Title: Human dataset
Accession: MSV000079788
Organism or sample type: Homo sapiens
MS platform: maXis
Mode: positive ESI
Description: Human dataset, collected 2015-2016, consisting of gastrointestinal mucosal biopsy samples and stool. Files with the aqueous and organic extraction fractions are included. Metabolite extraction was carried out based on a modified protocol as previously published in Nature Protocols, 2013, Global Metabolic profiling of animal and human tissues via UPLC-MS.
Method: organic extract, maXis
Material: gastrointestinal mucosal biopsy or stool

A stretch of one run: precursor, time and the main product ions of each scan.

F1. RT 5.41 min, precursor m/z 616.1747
127.1510 2
179.0729 2
183.9637 2
207.1071 2
300.9244 2
349.1781 2
374.2460 2
398.7407 2
445.6760 2
452.3139 2
465.2351 3
473.1945 2
498.1506 3
499.1465 2
528.1627 2
543.1579 2
554.8779 2
555.1659 5
557.1622 50
558.0129 2
558.1645 19
558.2324 3
559.1674 5
578.1777 2
580.8382 2
613.2484 2
614.1787 7
616.1754 100

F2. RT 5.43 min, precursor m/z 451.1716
121.1012 16
124.0855 12
131.0878 11
140.0715 14
155.0068 11
159.1175 11
165.0592 12
174.9666 11
175.0744 11
184.0731 26
195.0697 12
208.0350 11
239.9997 11
260.2021 11
282.2796 19
292.2975 11
311.2598 19
312.2540 18
315.0974 11
341.2526 11
346.2093 11
358.7591 11
367.2802 12
376.1210 11
404.1331 11
422.8215 12
449.2873 13
451.1707 100

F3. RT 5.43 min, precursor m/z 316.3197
106.0852 20
119.0819 7
121.1034 10
124.0169 10
131.9792 8
136.9322 7
153.9128 8
154.9775 9
173.0708 9
184.0770 9
184.9870 7
187.1143 10
192.9544 8
193.9748 11
195.0697 8
203.0508 8
205.1266 7
228.9908 8
235.1712 8
253.0410 8
254.1615 8
255.2973 8
256.2637 10
259.0619 8
293.2297 9
312.9592 10
313.2160 9
316.3192 100

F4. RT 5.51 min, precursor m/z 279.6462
98.9835 13
104.1110 21
110.9738 31
112.9894 32
118.9192 41
124.9742 12
124.9988 59
128.9833 18
136.9311 53
150.0606 12
154.9436 14
158.9320 18
162.9462 49
165.0925 12
166.0611 62
170.9122 15
180.9569 35
181.0271 30
184.0730 100
192.9533 29
195.0755 12
198.9647 15
213.9539 12
221.0780 12
240.0989 53
241.1207 21
252.2694 20
264.2666 25

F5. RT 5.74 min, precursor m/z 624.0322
393.9698 4
413.9775 3
415.9718 2
455.9859 3
475.9917 5
477.9885 6
540.0048 14
558.0156 5
622.0282 100
624.0308 3

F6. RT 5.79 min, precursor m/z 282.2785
92.0712 5
97.9707 6
102.9249 9
109.0990 4
110.9753 5
118.9199 22
119.9250 4
133.0317 6
134.0631 5
136.9304 100
141.0212 4
146.9986 5
154.9407 30
161.9601 5
162.9467 5
172.9519 12
180.9547 6
192.9552 13
209.0886 4
210.9716 14
220.1238 5
224.1291 5
228.9768 5
241.8139 4
251.0928 11
256.0920 4
274.1130 5
282.2766 19

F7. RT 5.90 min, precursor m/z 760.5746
104.1055 36
124.9981 3
184.0716 100
185.0735 5
313.2707 2
314.2703 2
478.3235 7
485.7675 5
496.3338 4
515.3076 11
515.8066 6
518.3104 3
760.5770 6

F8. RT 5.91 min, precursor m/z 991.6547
104.1050 13
184.0707 23
478.3204 5
496.3326 100
497.3343 26
498.3361 4
991.6544 12

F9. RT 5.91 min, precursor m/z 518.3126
104.1049 32
105.1076 3
146.9790 20
162.9440 2
184.0698 4
313.2674 19
314.2701 6
415.2118 4
459.2401 100
460.2430 19
461.2461 3
478.3186 3
518.3107 12

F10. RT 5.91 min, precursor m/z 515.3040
104.1049 43
136.9283 2
146.9786 22
162.9432 5
163.0126 3
180.9537 5
184.0689 7
240.0956 4
313.2677 29
314.2706 4
415.2141 4
419.1824 2
431.1776 2
449.1883 4
459.2400 100
460.2428 11
475.2030 3
478.2489 3
478.3209 14
479.3222 4
485.7670 3
515.3008 4

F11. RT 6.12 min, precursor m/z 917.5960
155.0092 6
198.0510 5
216.0630 9
265.2536 3
266.2837 15
284.2929 8
308.2926 11
309.2994 3
339.2889 100
340.2921 18
341.2987 3
364.2631 4
395.2525 4
419.2548 8
420.2862 9
421.2887 3
438.2973 63
439.2993 14
440.3044 3
462.2968 30
463.2999 6
464.2993 3
480.3078 94
481.3092 22
482.3144 4
482.3601 3

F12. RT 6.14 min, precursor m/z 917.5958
142.0250 3
155.0083 7
184.0730 2
198.0519 3
216.0627 11
265.2524 5
266.2550 3
266.2833 18
267.2857 4
284.2927 12
297.2745 3
308.2941 10
309.3004 3
339.2889 100
340.2910 24
341.2964 4
364.2593 5
395.2522 2
419.2524 9
420.2871 11
438.2960 62
439.3016 13
440.3016 3
462.2970 28
463.2983 9
480.3061 87
481.3105 18
482.3084 5
